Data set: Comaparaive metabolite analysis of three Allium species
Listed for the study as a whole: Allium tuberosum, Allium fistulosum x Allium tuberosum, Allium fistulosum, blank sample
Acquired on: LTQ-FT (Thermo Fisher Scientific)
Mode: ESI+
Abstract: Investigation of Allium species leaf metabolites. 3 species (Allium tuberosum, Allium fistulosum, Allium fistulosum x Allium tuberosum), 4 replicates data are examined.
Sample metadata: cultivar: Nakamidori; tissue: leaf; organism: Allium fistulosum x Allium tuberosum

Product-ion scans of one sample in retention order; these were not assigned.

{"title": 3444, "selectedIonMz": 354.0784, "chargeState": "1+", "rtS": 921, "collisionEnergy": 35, "data": {"130.127": 37, "177.129": 79, "207.994": 115, "224.981": 1000, "279.073": 110}}

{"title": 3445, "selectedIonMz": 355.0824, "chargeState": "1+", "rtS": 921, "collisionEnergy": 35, "data": {"177.047": 87, "178.036": 55, "207.946": 128, "208.988": 108, "225.048": 1000, "226.052": 828, "279.083": 70, "280.102": 116, "337.027": 33}}

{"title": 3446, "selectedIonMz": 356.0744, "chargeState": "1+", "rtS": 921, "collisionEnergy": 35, "data": {"130.046": 44, "177.005": 71, "179.181": 48, "208.961": 47, "210.046": 127, "225.055": 393, "226.117": 517, "226.983": 1000, "279.964": 55, "281.066": 130}}

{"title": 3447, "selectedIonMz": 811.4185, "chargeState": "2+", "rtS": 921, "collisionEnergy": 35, "data": {"680.097": 479, "680.973": 93, "723.104": 80, "736.589": 1000, "737.487": 157, "788.117": 165, "801.781": 77, "1164.551": 150, "1165.534": 94, "1221.546": 79}}

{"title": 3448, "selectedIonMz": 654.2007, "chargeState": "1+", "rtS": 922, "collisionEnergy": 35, "data": {"354.165": 1000, "408.190": 196, "442.245": 165, "548.450": 191, "568.170": 239, "600.264": 232, "607.274": 142, "608.290": 543, "632.539": 142, "635.970": 253}}

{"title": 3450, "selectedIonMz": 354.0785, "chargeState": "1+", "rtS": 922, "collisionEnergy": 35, "data": {"130.161": 29, "177.094": 69, "207.981": 117, "225.011": 1000, "279.069": 83, "336.024": 21}}

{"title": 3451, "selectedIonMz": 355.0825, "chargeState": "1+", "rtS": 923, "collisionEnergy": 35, "data": {"130.055": 31, "177.048": 88, "178.065": 56, "207.907": 122, "208.983": 134, "225.068": 1000, "226.056": 952, "279.069": 73, "280.090": 157, "337.033": 27}}

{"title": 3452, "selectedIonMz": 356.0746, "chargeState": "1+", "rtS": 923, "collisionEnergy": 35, "data": {"129.993": 41, "177.044": 58, "179.119": 42, "207.920": 32, "209.075": 45, "209.940": 128, "225.042": 279, "226.117": 350, "227.029": 1000, "281.076": 119}}

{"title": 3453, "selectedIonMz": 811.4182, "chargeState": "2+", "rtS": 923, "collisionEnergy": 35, "data": {"666.087": 213, "679.900": 433, "680.549": 398, "722.669": 214, "736.304": 946, "737.026": 1000, "788.062": 303, "1065.458": 126, "1164.495": 237, "1165.538": 168}}

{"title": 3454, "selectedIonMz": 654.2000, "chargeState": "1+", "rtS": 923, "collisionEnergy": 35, "data": {"224.981": 121, "354.067": 709, "362.940": 186, "442.175": 118, "548.780": 330, "554.114": 139, "607.367": 303, "608.313": 1000, "635.272": 164, "636.130": 235}}

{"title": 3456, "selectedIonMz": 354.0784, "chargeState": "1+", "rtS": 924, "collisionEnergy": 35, "data": {"130.108": 35, "177.145": 60, "207.986": 125, "225.008": 1000, "278.982": 106, "336.069": 21}}

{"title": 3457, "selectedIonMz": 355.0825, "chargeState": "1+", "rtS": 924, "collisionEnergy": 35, "data": {"130.026": 45, "177.047": 103, "178.111": 56, "207.964": 114, "209.035": 103, "225.008": 1000, "226.097": 898, "279.078": 83, "280.066": 140, "336.992": 34}}

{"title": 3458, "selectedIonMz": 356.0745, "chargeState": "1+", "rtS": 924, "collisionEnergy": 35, "data": {"130.044": 37, "177.059": 54, "179.096": 46, "209.030": 40, "209.959": 110, "225.072": 276, "226.118": 368, "227.037": 1000, "280.051": 39, "281.103": 124}}

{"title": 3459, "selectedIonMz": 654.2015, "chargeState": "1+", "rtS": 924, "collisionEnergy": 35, "data": {"354.098": 1000, "407.960": 115, "442.315": 391, "567.927": 307, "572.080": 113, "584.414": 130, "590.210": 118, "607.326": 323, "608.384": 544, "636.193": 101}}

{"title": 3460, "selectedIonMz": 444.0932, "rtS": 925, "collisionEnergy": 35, "data": {"211.044": 33, "251.152": 743, "314.941": 1000, "369.015": 91, "380.026": 812, "426.224": 30}}

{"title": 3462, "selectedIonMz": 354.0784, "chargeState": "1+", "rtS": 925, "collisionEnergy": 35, "data": {"130.077": 29, "177.118": 83, "208.032": 107, "224.981": 1000, "279.084": 106}}

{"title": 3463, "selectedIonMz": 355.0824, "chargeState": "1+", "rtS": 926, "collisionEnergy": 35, "data": {"130.087": 34, "177.034": 99, "178.126": 46, "207.968": 102, "208.992": 85, "225.004": 1000, "226.073": 666, "279.078": 71, "280.105": 89, "337.116": 28}}

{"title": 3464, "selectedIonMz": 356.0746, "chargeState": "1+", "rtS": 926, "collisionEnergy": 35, "data": {"130.061": 48, "177.036": 70, "179.125": 49, "209.042": 49, "210.050": 117, "225.081": 327, "226.099": 428, "227.044": 1000, "280.120": 56, "281.008": 102}}

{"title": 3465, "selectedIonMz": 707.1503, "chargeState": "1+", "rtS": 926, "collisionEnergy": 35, "data": {"225.117": 105, "279.102": 22, "354.115": 1000, "407.012": 36, "569.047": 25}}

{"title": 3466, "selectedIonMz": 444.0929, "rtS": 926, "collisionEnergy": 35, "data": {"210.982": 28, "251.060": 622, "314.987": 1000, "369.000": 76, "380.025": 718, "426.137": 40}}

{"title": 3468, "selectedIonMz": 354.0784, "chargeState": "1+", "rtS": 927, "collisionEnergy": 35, "data": {"130.094": 35, "177.029": 95, "207.964": 120, "224.984": 1000, "279.025": 124}}

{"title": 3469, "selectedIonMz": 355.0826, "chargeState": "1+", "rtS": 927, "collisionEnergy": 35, "data": {"129.998": 41, "177.152": 95, "178.142": 50, "207.970": 123, "208.975": 82, "224.965": 1000, "225.959": 809, "279.071": 78, "280.064": 109, "337.040": 28}}

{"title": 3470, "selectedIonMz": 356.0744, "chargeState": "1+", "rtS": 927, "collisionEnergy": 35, "data": {"130.134": 43, "177.054": 58, "179.074": 39, "209.024": 40, "210.026": 118, "225.072": 280, "226.125": 352, "227.039": 1000, "280.084": 50, "281.039": 117}}

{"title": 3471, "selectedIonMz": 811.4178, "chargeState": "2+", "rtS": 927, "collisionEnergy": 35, "data": {"666.026": 130, "680.060": 493, "681.025": 117, "722.639": 114, "736.587": 1000, "737.493": 167, "788.134": 164, "1065.569": 69, "1164.517": 155, "1165.491": 96}}

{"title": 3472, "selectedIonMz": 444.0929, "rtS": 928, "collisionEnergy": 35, "data": {"211.143": 25, "251.076": 671, "314.938": 1000, "369.104": 88, "380.014": 750, "426.127": 44}}

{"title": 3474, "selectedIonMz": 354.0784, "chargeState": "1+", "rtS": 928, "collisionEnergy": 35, "data": {"130.088": 34, "177.127": 83, "207.995": 112, "225.070": 1000, "278.946": 103, "336.056": 20}}

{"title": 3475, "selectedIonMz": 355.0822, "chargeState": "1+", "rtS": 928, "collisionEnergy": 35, "data": {"130.106": 38, "177.002": 73, "178.083": 41, "207.934": 101, "208.950": 79, "225.047": 1000, "226.014": 717, "279.003": 68, "280.080": 109, "337.049": 22}}

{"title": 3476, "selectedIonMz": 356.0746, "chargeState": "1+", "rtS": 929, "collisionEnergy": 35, "data": {"130.046": 38, "177.047": 62, "208.010": 44, "209.096": 41, "209.970": 103, "225.021": 306, "226.017": 395, "227.011": 1000, "279.975": 38, "281.049": 116}}

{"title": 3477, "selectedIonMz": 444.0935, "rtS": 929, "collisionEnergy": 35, "data": {"211.024": 24, "251.136": 663, "314.935": 1000, "369.055": 75, "380.112": 665, "425.979": 44}}

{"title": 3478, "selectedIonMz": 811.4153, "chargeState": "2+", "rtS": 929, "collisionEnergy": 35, "data": {"666.010": 116, "680.065": 428, "681.009": 93, "723.057": 80, "736.602": 1000, "737.453": 172, "788.087": 170, "1164.516": 151, "1165.553": 94, "1221.576": 72}}

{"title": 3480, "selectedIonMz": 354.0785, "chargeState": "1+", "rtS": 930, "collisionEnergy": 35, "data": {"130.115": 28, "177.117": 66, "208.052": 99, "224.989": 1000, "279.004": 106}}

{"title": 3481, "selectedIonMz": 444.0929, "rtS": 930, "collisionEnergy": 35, "data": {"211.054": 24, "251.071": 640, "314.973": 1000, "369.005": 72, "380.042": 589, "426.034": 46}}

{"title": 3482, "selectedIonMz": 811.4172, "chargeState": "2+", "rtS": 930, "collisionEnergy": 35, "data": {"666.062": 214, "680.092": 758, "681.021": 150, "723.082": 133, "736.329": 870, "737.038": 1000, "788.105": 276, "1065.469": 137, "1164.556": 267, "1165.508": 139}}

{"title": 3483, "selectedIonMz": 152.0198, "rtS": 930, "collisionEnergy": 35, "data": {"88.013": 1000, "106.012": 90, "107.105": 379, "108.867": 114, "111.000": 573, "124.146": 337, "134.026": 576, "135.142": 182, "135.974": 304, "143.110": 369}}

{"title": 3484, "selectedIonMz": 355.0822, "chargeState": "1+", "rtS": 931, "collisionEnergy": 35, "data": {"177.053": 85, "178.050": 59, "207.982": 109, "209.030": 103, "225.060": 848, "226.075": 1000, "279.107": 45, "280.045": 157, "337.053": 46}}

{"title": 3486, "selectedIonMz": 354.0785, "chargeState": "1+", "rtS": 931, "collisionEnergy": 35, "data": {"130.114": 33, "177.089": 80, "207.985": 131, "225.005": 1000, "279.056": 101, "336.146": 25}}

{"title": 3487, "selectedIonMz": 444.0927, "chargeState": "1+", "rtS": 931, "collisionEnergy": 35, "data": {"251.084": 598, "314.944": 1000, "368.991": 58, "380.043": 603, "426.020": 31}}

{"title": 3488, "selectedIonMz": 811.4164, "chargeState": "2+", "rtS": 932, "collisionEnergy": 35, "data": {"666.021": 120, "679.831": 279, "680.529": 259, "722.664": 140, "736.581": 1000, "737.398": 152, "788.162": 211, "793.181": 95, "1164.533": 156, "1165.572": 91}}

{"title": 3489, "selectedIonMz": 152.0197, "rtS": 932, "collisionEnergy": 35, "data": {"88.016": 647, "96.049": 83, "107.085": 162, "110.145": 133, "111.104": 322, "124.154": 173, "134.158": 362, "135.100": 172, "136.099": 215, "139.834": 1000}}

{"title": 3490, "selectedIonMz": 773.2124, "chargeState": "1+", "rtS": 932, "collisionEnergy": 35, "data": {"287.052": 136, "449.136": 249, "611.073": 1000}}

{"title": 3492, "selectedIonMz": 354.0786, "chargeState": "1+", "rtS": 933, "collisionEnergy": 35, "data": {"130.153": 37, "177.097": 77, "208.023": 117, "225.013": 1000, "279.088": 101, "336.089": 21}}

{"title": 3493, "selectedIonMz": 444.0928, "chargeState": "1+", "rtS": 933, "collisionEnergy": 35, "data": {"211.096": 24, "251.009": 674, "314.898": 1000, "369.050": 65, "380.074": 621, "425.977": 37}}

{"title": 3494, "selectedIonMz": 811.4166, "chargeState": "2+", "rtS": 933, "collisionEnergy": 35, "data": {"665.870": 92, "680.052": 504, "681.014": 114, "722.646": 138, "736.571": 1000, "737.503": 185, "788.108": 167, "1065.496": 89, "1164.530": 167, "1165.527": 107}}

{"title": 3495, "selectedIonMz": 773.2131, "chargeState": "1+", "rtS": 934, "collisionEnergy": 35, "data": {"287.155": 144, "449.085": 266, "611.005": 1000}}

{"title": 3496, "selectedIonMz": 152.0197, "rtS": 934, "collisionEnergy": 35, "data": {"88.126": 1000, "106.108": 101, "107.107": 302, "108.127": 189, "111.092": 314, "124.020": 381, "125.167": 98, "134.159": 493, "135.177": 154, "136.096": 285}}

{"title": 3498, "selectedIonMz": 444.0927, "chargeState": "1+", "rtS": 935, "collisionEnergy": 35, "data": {"210.958": 20, "251.056": 652, "314.898": 1000, "369.063": 71, "380.022": 628, "425.961": 37}}

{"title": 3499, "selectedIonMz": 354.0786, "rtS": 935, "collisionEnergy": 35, "data": {"130.069": 38, "177.100": 79, "208.016": 117, "224.979": 1000, "279.054": 115, "335.940": 21}}

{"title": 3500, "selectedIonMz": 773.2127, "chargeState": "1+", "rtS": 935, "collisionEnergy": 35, "data": {"287.156": 128, "449.141": 214, "611.067": 1000}}

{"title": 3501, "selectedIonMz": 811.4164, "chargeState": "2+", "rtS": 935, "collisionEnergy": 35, "data": {"680.070": 493, "681.002": 105, "722.666": 129, "736.607": 1000, "737.491": 187, "787.884": 106, "788.563": 99, "793.201": 86, "1164.485": 159, "1165.585": 96}}

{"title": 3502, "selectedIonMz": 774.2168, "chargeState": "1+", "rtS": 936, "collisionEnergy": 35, "data": {"287.234": 136, "288.255": 52, "448.986": 146, "450.106": 111, "491.043": 47, "610.999": 300, "612.082": 1000, "650.153": 38, "714.213": 25, "756.464": 26}}

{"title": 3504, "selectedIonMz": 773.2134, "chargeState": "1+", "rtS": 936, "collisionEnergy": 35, "data": {"287.121": 110, "449.145": 227, "611.100": 1000}}

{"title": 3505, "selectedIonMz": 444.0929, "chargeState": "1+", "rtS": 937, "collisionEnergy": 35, "data": {"211.035": 21, "251.085": 604, "314.968": 1000, "369.069": 65, "380.053": 617, "426.033": 44}}

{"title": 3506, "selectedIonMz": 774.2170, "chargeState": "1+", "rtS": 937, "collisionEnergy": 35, "data": {"287.058": 162, "288.242": 35, "449.033": 188, "450.152": 102, "593.075": 25, "611.034": 1000, "612.116": 681}}

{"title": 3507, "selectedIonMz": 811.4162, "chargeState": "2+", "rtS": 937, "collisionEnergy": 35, "data": {"665.841": 88, "680.070": 562, "681.030": 101, "722.661": 127, "736.601": 1000, "737.570": 182, "787.872": 118, "788.603": 130, "1164.587": 167, "1165.570": 102}}

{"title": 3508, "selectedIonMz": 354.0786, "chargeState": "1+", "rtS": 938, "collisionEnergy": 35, "data": {"130.098": 31, "177.139": 78, "208.014": 112, "224.992": 1000, "279.125": 112, "335.987": 27}}

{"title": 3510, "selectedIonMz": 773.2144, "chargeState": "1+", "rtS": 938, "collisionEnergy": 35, "data": {"287.140": 110, "449.152": 235, "611.019": 1000}}

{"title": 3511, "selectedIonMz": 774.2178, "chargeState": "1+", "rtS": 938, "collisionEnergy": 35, "data": {"287.168": 102, "449.108": 209, "611.004": 1000}}

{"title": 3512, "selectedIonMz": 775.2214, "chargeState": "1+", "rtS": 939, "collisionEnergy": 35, "data": {"288.172": 32, "289.174": 39, "449.102": 229, "450.015": 142, "451.054": 264, "492.885": 20, "611.139": 197, "612.140": 351, "613.033": 1000, "654.545": 24}}

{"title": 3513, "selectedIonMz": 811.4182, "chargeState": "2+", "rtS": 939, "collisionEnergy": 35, "data": {"679.775": 378, "680.535": 478, "722.641": 193, "736.309": 819, "737.030": 1000, "788.065": 256, "793.186": 102, "1164.555": 226, "1165.562": 167, "1221.556": 105}}

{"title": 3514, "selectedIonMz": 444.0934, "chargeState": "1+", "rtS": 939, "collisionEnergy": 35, "data": {"211.147": 22, "251.110": 589, "314.940": 1000, "369.050": 56, "380.091": 549, "426.034": 36}}

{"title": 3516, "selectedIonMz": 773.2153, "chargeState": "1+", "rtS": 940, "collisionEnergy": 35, "data": {"287.076": 128, "449.036": 219, "611.046": 1000}}

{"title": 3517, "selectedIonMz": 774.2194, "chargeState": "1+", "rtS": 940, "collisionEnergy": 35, "data": {"287.105": 108, "449.026": 204, "610.987": 1000}}

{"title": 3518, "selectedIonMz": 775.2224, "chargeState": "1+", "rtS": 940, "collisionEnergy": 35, "data": {"330.126": 148, "449.262": 544, "451.146": 414, "595.531": 179, "610.902": 670, "612.231": 1000, "613.146": 835, "645.250": 198, "665.230": 174, "702.043": 312}}

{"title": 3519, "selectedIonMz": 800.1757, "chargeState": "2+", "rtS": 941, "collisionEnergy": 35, "data": {"287.116": 223, "449.115": 306, "611.024": 1000, "665.162": 349, "719.001": 182, "772.842": 356, "826.388": 355, "827.079": 867, "988.928": 333, "1274.986": 183}}

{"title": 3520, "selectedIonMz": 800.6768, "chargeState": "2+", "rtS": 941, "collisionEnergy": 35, "data": {"287.073": 202, "449.024": 301, "611.058": 972, "665.089": 449, "719.007": 241, "772.865": 355, "826.467": 286, "827.081": 1000, "988.821": 394, "1275.091": 193}}

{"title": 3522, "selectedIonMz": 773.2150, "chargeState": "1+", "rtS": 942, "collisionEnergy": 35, "data": {"287.171": 131, "449.171": 232, "611.043": 1000}}

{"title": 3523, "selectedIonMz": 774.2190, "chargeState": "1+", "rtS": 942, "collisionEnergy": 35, "data": {"287.136": 98, "449.069": 214, "610.986": 1000}}

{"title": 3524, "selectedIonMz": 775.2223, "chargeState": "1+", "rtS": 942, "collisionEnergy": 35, "data": {"258.159": 165, "451.102": 438, "545.931": 142, "609.211": 119, "610.751": 96, "611.898": 234, "613.005": 1000, "645.220": 102, "701.968": 288, "748.485": 98}}

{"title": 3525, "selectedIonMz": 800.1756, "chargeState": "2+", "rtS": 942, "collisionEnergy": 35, "data": {"287.177": 231, "449.045": 337, "611.039": 1000, "664.094": 187, "665.072": 240, "718.749": 238, "772.901": 410, "826.174": 313, "827.170": 837, "988.796": 296}}

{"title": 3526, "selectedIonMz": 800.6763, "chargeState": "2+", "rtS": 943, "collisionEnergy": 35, "data": {"287.185": 171, "449.077": 327, "610.977": 920, "665.049": 402, "718.975": 175, "772.818": 341, "827.026": 1000, "989.036": 259, "1274.920": 161, "1436.767": 135}}

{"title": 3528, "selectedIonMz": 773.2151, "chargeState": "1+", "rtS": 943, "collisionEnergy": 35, "data": {"287.082": 119, "449.144": 231, "611.005": 1000}}

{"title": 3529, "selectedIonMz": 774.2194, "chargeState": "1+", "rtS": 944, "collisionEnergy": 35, "data": {"287.178": 89, "449.008": 190, "611.053": 1000}}

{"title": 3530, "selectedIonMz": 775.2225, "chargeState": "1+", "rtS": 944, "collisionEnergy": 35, "data": {"287.054": 201, "289.115": 53, "433.238": 87, "451.196": 124, "549.207": 66, "611.067": 188, "612.287": 576, "613.157": 1000, "636.510": 56, "756.095": 51}}

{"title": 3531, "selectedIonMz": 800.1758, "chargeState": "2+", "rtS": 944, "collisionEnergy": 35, "data": {"287.136": 241, "449.083": 357, "610.979": 1000, "665.121": 323, "772.854": 359, "825.145": 219, "826.238": 361, "827.141": 781, "988.829": 317, "1274.981": 170}}

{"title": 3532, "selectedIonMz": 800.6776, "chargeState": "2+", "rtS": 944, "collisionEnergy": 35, "data": {"287.111": 174, "449.035": 217, "611.051": 868, "665.100": 314, "718.946": 173, "772.910": 291, "826.338": 131, "827.082": 1000, "988.885": 318, "1274.905": 209}}

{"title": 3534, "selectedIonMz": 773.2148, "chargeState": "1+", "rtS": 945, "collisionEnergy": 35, "data": {"287.136": 122, "449.037": 222, "611.057": 1000}}

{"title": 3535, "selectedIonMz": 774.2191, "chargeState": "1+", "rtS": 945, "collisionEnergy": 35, "data": {"287.120": 93, "449.095": 208, "611.013": 1000}}

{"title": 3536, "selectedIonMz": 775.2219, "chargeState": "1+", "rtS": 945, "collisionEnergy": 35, "data": {"287.050": 115, "355.180": 94, "449.382": 94, "542.398": 124, "611.488": 291, "612.450": 173, "613.091": 1000, "651.971": 120, "702.312": 155, "734.351": 213}}

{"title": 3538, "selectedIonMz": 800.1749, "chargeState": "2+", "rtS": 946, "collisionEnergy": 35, "data": {"287.114": 186, "449.065": 310, "610.991": 1000, "665.137": 271, "718.812": 167, "772.852": 287, "825.034": 254, "826.316": 337, "827.196": 673, "988.960": 319}}

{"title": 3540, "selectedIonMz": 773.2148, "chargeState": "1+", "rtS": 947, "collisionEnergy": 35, "data": {"287.120": 127, "449.073": 240, "611.052": 1000}}

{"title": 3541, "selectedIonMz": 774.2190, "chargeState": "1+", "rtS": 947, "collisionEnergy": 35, "data": {"287.118": 104, "449.056": 214, "610.997": 1000}}

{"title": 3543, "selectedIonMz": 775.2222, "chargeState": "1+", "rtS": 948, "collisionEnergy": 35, "data": {"287.002": 38, "288.133": 30, "354.163": 61, "449.961": 47, "450.994": 40, "595.077": 46, "610.999": 36, "612.253": 334, "613.192": 1000}}

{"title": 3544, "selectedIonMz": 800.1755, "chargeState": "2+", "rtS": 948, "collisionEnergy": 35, "data": {"287.170": 153, "449.092": 233, "611.047": 1000, "664.231": 177, "665.068": 247, "772.920": 307, "825.083": 202, "826.262": 476, "827.194": 675, "988.783": 361}}

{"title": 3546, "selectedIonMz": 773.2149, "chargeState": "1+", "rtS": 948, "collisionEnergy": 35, "data": {"287.071": 123, "449.048": 245, "611.023": 1000}}

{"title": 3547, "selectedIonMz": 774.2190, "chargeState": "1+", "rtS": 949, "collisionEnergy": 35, "data": {"287.123": 130, "449.107": 210, "610.990": 1000}}

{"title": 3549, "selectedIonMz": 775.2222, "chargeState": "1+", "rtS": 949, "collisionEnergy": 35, "data": {"287.172": 56, "289.026": 75, "449.073": 133, "450.041": 72, "576.972": 53, "611.194": 352, "612.197": 436, "613.089": 1000, "714.255": 59, "753.390": 84}}

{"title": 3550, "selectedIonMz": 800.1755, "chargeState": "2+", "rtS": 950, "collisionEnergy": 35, "data": {"287.084": 206, "449.016": 258, "611.020": 1000, "665.157": 263, "718.785": 201, "772.963": 290, "826.462": 351, "827.123": 766, "988.959": 275, "1274.844": 177}}

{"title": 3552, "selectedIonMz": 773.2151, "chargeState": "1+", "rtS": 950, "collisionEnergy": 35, "data": {"287.167": 114, "449.012": 231, "611.022": 1000}}

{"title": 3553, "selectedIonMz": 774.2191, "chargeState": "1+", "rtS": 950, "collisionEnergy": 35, "data": {"287.049": 102, "449.040": 211, "611.013": 1000}}

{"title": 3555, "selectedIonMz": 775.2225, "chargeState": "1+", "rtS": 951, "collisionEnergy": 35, "data": {"449.101": 66, "450.012": 129, "451.081": 129, "493.385": 62, "611.260": 338, "612.307": 830, "613.081": 1000, "645.282": 152, "662.560": 67, "701.969": 107}}

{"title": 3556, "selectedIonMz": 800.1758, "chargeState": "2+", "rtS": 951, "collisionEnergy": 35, "data": {"287.067": 139, "449.074": 267, "610.987": 751, "664.566": 142, "665.248": 232, "718.902": 183, "772.938": 293, "826.969": 1000, "988.868": 289, "1274.951": 138}}

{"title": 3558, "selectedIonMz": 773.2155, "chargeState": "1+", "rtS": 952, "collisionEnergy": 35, "data": {"287.162": 128, "449.055": 229, "611.111": 1000}}

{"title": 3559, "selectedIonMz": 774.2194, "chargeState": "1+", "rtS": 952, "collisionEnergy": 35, "data": {"287.192": 107, "449.047": 253, "611.032": 1000}}

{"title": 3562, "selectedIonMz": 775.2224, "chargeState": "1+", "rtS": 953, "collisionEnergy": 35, "data": {"287.062": 54, "288.024": 40, "288.894": 26, "449.271": 160, "450.419": 71, "451.174": 219, "610.973": 223, "612.122": 285, "613.152": 1000, "680.061": 27}}

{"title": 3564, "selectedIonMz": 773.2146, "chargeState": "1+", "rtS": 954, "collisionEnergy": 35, "data": {"287.062": 125, "449.029": 213, "611.032": 1000}}

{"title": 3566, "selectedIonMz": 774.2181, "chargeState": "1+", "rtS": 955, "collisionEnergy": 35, "data": {"287.169": 152, "288.189": 106, "449.054": 123, "450.035": 269, "611.080": 390, "612.097": 1000}}

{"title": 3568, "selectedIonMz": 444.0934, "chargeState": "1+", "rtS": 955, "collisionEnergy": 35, "data": {"251.058": 630, "314.958": 1000, "369.090": 36, "380.075": 518, "426.064": 27}}

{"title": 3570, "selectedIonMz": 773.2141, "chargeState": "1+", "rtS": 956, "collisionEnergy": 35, "data": {"287.089": 132, "449.156": 236, "611.004": 1000}}

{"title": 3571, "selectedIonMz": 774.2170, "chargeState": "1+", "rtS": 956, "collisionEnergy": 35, "data": {"287.065": 75, "288.122": 56, "448.866": 41, "450.141": 252, "593.902": 35, "610.986": 338, "612.096": 1000, "667.679": 26}}

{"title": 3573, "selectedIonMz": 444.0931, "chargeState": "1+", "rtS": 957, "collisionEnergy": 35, "data": {"211.115": 21, "251.085": 593, "314.973": 1000, "369.076": 41, "380.031": 469, "426.230": 30}}

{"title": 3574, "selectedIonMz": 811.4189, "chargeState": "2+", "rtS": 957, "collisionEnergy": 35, "data": {"680.026": 471, "681.042": 81, "723.067": 78, "736.603": 1000, "737.651": 151, "788.139": 161, "793.170": 76, "1164.571": 141, "1165.554": 83, "1221.589": 72}}

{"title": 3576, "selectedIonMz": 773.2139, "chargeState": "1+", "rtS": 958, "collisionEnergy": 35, "data": {"287.124": 140, "449.085": 223, "610.999": 1000}}

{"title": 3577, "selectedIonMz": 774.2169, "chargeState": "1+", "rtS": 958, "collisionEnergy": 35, "data": {"287.177": 119, "288.008": 37, "431.133": 21, "449.033": 186, "450.092": 260, "491.059": 22, "593.163": 34, "611.071": 323, "612.116": 1000, "732.697": 22}}

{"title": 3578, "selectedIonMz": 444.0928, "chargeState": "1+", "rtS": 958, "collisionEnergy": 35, "data": {"211.037": 20, "251.087": 601, "314.957": 1000, "369.159": 43, "380.055": 511, "426.199": 23}}

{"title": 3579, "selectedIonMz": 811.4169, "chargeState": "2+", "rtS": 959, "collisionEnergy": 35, "data": {"666.491": 103, "680.111": 442, "681.104": 90, "722.581": 135, "736.588": 1000, "737.508": 168, "788.105": 177, "1164.541": 156, "1165.545": 88, "1221.588": 78}}

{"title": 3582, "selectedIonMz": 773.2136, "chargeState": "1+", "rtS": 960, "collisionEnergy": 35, "data": {"287.061": 115, "449.166": 209, "611.054": 1000}}

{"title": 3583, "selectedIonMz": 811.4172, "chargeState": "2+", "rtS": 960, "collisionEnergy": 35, "data": {"665.985": 106, "680.048": 438, "680.985": 86, "722.576": 105, "736.620": 1000, "737.547": 139, "787.867": 113, "788.588": 105, "1164.558": 150, "1165.550": 97}}

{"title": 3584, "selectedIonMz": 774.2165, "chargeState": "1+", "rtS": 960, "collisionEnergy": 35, "data": {"287.113": 140, "288.206": 135, "449.080": 397, "450.189": 137, "491.943": 36, "594.607": 29, "611.060": 1000, "612.144": 787, "704.854": 45, "755.483": 27}}

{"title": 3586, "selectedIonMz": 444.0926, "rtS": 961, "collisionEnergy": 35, "data": {"211.007": 26, "251.037": 555, "314.918": 1000, "369.129": 52, "380.084": 491, "426.128": 44}}

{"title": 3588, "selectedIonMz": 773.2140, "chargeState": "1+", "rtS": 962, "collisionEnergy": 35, "data": {"287.169": 122, "449.099": 191, "611.054": 1000}}

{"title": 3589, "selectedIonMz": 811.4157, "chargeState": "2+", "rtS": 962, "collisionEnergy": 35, "data": {"666.030": 125, "680.081": 479, "722.641": 118, "736.606": 1000, "737.516": 145, "788.080": 173, "1065.510": 78, "1164.495": 161, "1165.534": 82, "1221.652": 75}}

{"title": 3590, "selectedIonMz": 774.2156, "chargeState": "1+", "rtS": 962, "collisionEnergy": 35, "data": {"287.046": 175, "287.981": 68, "449.195": 121, "450.268": 218, "611.048": 662, "612.071": 1000, "691.952": 43, "738.206": 28, "755.911": 55, "756.986": 41}}

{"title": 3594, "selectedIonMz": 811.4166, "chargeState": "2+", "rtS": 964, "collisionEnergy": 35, "data": {"666.065": 133, "680.094": 513, "680.983": 98, "722.611": 130, "736.589": 1000, "737.497": 215, "788.172": 196, "793.159": 74, "1164.511": 161, "1165.500": 100}}

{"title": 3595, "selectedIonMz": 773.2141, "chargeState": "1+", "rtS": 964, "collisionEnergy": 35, "data": {"287.157": 112, "449.138": 211, "592.956": 25, "611.125": 1000}}

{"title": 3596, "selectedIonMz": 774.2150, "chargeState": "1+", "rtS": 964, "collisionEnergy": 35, "data": {"287.080": 81, "288.237": 59, "449.182": 163, "450.083": 184, "467.708": 32, "611.071": 620, "612.071": 1000, "729.185": 31, "755.658": 35, "756.646": 30}}

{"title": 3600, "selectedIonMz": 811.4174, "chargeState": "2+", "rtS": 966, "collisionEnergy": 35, "data": {"665.800": 86, "679.826": 255, "680.531": 284, "722.420": 77, "723.050": 84, "736.589": 1000, "737.465": 192, "788.120": 184, "1164.508": 171, "1165.484": 113}}

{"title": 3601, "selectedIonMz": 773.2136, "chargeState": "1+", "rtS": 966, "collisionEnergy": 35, "data": {"287.060": 165, "449.100": 232, "611.028": 1000, "611.631": 27}}

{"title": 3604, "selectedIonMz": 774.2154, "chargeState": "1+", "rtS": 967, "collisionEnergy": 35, "data": {"287.063": 49, "288.206": 61, "448.954": 109, "450.003": 190, "491.265": 28, "607.912": 27, "611.113": 507, "612.068": 1000, "710.735": 25, "756.105": 68}}
